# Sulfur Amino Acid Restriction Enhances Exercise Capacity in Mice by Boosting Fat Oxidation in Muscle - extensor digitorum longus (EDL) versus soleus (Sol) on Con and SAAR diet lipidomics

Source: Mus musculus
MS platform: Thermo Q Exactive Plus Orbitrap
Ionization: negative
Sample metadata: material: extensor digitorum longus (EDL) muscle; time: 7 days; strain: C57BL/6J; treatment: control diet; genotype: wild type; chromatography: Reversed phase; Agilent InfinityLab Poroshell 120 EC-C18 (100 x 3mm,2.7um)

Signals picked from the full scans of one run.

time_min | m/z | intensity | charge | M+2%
16.26 | 701.323 | 2.3e5 | - | -
16.26 | 646.488 | 1.5e5 | - | -
16.26 | 819.596 | 1.5e5 | - | -
16.28 | 926.688 | 3.3e5 | 1 | -
16.28 | 653.470 | 2.4e5 | 1 | -
16.28 | 700.620 | 2.1e5 | - | -
16.28 | 665.537 | 1.7e5 | 1 | -
16.28 | 981.770 | 1.4e5 | - | -
16.28 | 728.343 | 1.4e5 | - | -
16.28 | 641.302 | 1.3e5 | - | -
16.31 | 624.558 | 5.5e5 | 1 | -
16.31 | 806.606 | 5.2e5 | - | -
16.31 | 546.526 | 1.7e5 | - | -
16.31 | 591.454 | 1.7e5 | - | -
16.31 | 791.750 | 1.6e5 | 1 | -
16.31 | 684.617 | 1.2e5 | - | -
16.33 | 846.659 | 4.4e5 | 1 | -
16.33 | 549.525 | 1.8e5 | 1 | -
16.33 | 810.683 | 1.2e5 | - | -
16.33 | 952.709 | 1.2e5 | - | -
16.35 | 832.645 | 1.0e6 | 1 | 40
16.35 | 846.602 | 3.4e5 | 1 | -
16.35 | 796.666 | 2.0e5 | - | -
16.35 | 888.671 | 1.7e5 | - | -
16.35 | 636.594 | 1.5e5 | - | -
16.38 | 776.418 | 1.1e6 | 1 | 11
16.38 | 700.519 | 1.1e6 | 1 | -
16.38 | 859.663 | 3.9e5 | 1 | -
16.38 | 696.549 | 3.8e5 | - | -
16.38 | 699.522 | 3.7e5 | - | -
16.38 | 938.693 | 2.7e5 | 1 | -
16.38 | 313.218 | 2.2e5 | - | -
16.38 | 569.437 | 1.8e5 | - | -
16.38 | 672.504 | 1.4e5 | - | -
16.40 | 656.512 | 2.7e5 | 1 | -
16.40 | 882.706 | 2.6e5 | 1 | -
16.40 | 822.604 | 2.3e5 | - | -
16.40 | 639.521 | 2.1e5 | - | -
16.40 | 521.437 | 1.8e5 | - | -
16.40 | 858.660 | 1.5e5 | - | -
16.40 | 877.785 | 1.4e5 | 1 | -
16.40 | 958.680 | 1.3e5 | - | -
16.42 | 876.680 | 1.2e6 | 1 | 17
16.42 | 931.664 | 3.8e5 | 1 | 44
16.42 | 299.202 | 3.0e5 | - | -
16.42 | 703.698 | 2.3e5 | - | -
16.42 | 731.580 | 2.3e5 | - | -
16.42 | 872.616 | 2.2e5 | - | -
16.45 | 747.723 | 7.3e5 | 1 | 13
16.45 | 799.662 | 4.7e5 | 1 | -
16.45 | 650.573 | 3.1e5 | - | -
16.45 | 848.617 | 2.2e5 | 1 | -
16.45 | 825.629 | 1.4e5 | - | -
16.47 | 533.530 | 4.0e5 | 1 | -
16.47 | 594.584 | 3.7e5 | 1 | -
16.47 | 625.438 | 2.8e5 | 1 | -
16.47 | 813.598 | 2.5e5 | 1 | -
16.47 | 618.584 | 1.3e5 | - | -
16.47 | 754.657 | 1.3e5 | 1 | -
16.49 | 630.560 | 9.8e5 | 1 | 30
16.49 | 681.581 | 8.4e5 | 1 | 22
16.49 | 899.722 | 4.2e5 | - | -
16.49 | 787.755 | 4.1e5 | 1 | -
16.49 | 698.632 | 3.4e5 | - | -
16.49 | 986.660 | 1.9e5 | 1 | -
16.49 | 916.709 | 1.6e5 | - | -
16.49 | 890.708 | 1.6e5 | - | -
16.49 | 908.683 | 1.5e5 | - | -
16.49 | 850.754 | 1.4e5 | - | -
16.52 | 680.577 | 8.1e5 | - | -
16.52 | 773.588 | 4.6e5 | 1 | -
16.52 | 690.605 | 1.6e5 | - | -
16.52 | 845.797 | 1.5e5 | 1 | -
16.52 | 930.690 | 1.3e5 | - | -
16.54 | 644.599 | 5.0e5 | 1 | -
16.54 | 944.659 | 3.9e5 | 1 | 37
16.54 | 912.715 | 2.9e5 | 1 | -
16.54 | 557.437 | 2.4e5 | 1 | -
16.54 | 687.666 | 2.3e5 | 1 | -
16.54 | 726.535 | 2.2e5 | - | -
16.54 | 682.528 | 1.5e5 | - | -
16.54 | 611.563 | 1.3e5 | - | -
16.56 | 700.607 | 5.0e5 | - | -
16.56 | 655.508 | 4.5e5 | - | -
16.56 | 724.644 | 3.8e5 | 1 | -
16.56 | 723.561 | 3.8e5 | 1 | -
16.56 | 501.432 | 2.9e5 | - | -
16.56 | 920.612 | 1.4e5 | - | -
16.59 | 571.453 | 7.2e5 | 1 | -
16.59 | 742.333 | 7.0e5 | 1 | 41
16.59 | 654.579 | 6.5e5 | 1 | -
16.59 | 627.561 | 3.9e5 | 1 | 33
16.59 | 703.509 | 3.3e5 | - | -
16.59 | 758.609 | 3.1e5 | - | -
16.59 | 566.524 | 2.6e5 | - | -
16.59 | 771.560 | 2.3e5 | - | -
16.59 | 730.527 | 2.2e5 | 1 | -
16.59 | 807.608 | 1.9e5 | - | -
16.59 | 642.562 | 1.8e5 | - | -
16.59 | 657.506 | 1.7e5 | - | -
